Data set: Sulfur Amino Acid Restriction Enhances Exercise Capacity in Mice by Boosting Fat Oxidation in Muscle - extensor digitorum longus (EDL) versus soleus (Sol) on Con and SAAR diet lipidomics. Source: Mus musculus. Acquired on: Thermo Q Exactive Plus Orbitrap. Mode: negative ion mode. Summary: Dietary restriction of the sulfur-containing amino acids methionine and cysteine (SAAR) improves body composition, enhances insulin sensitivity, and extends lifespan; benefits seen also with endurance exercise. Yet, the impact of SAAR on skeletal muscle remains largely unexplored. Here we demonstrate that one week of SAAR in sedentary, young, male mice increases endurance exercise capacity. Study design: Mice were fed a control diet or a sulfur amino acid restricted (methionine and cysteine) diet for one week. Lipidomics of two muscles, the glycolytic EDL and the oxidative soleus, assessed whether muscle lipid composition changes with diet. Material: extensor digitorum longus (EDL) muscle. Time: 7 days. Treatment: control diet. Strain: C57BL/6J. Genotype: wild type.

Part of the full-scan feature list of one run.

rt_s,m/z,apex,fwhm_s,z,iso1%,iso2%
876,255.104,9.4e4,10,-,-,-
877,599.501,7.1e5,8,1,38,-
877,215.092,1.6e5,43,-,-,-
877,213.186,1.2e5,25,-,-,-
877,439.379,1.1e5,17,-,-,-
877,227.092,1.1e5,8,-,-,-
877,690.961,1.0e5,32,-,-,-
877,547.473,9.8e4,6,-,-,-
877,680.978,8.6e4,21,-,-,-
877,257.103,8.0e4,36,-,-,-
879,501.394,7.4e5,10,1,32,-
879,870.564,6.5e5,12,1,43,-
879,862.594,3.2e5,29,-,-,-
879,231.087,1.1e5,35,-,-,-
879,239.129,9.9e4,44,-,-,-
879,950.565,9.6e4,11,-,-,-
880,878.591,7.7e5,11,1,60,-
880,891.770,4.6e5,8,-,-,-
880,895.579,4.4e5,14,1,82,30
880,773.225,2.3e5,10,1,49,-
880,843.838,1.4e5,8,-,-,-
881,536.504,4.4e5,11,1,30,-
881,855.535,3.5e5,14,-,-,-
881,561.326,3.2e5,8,1,39,-
881,779.544,2.8e5,10,-,-,-
881,721.672,2.4e5,14,1,51,-
881,686.514,1.4e5,10,-,-,-
881,493.462,1.1e5,36,-,-,-
881,650.498,1.0e5,6,-,-,-
881,523.331,8.1e4,18,-,-,-
881,250.145,7.9e4,17,-,-,-
883,550.390,3.3e5,11,-,-,-
883,770.569,3.2e5,18,1,49,-
883,561.453,3.1e5,11,-,-,-
883,794.570,3.0e5,7,-,-,-
883,649.614,1.5e5,14,-,-,-
884,890.637,1.7e5,14,1,54,-
884,749.185,1.5e5,10,-,-,-
884,788.623,1.5e5,25,1,70,-
884,486.055,1.2e5,7,-,-,-
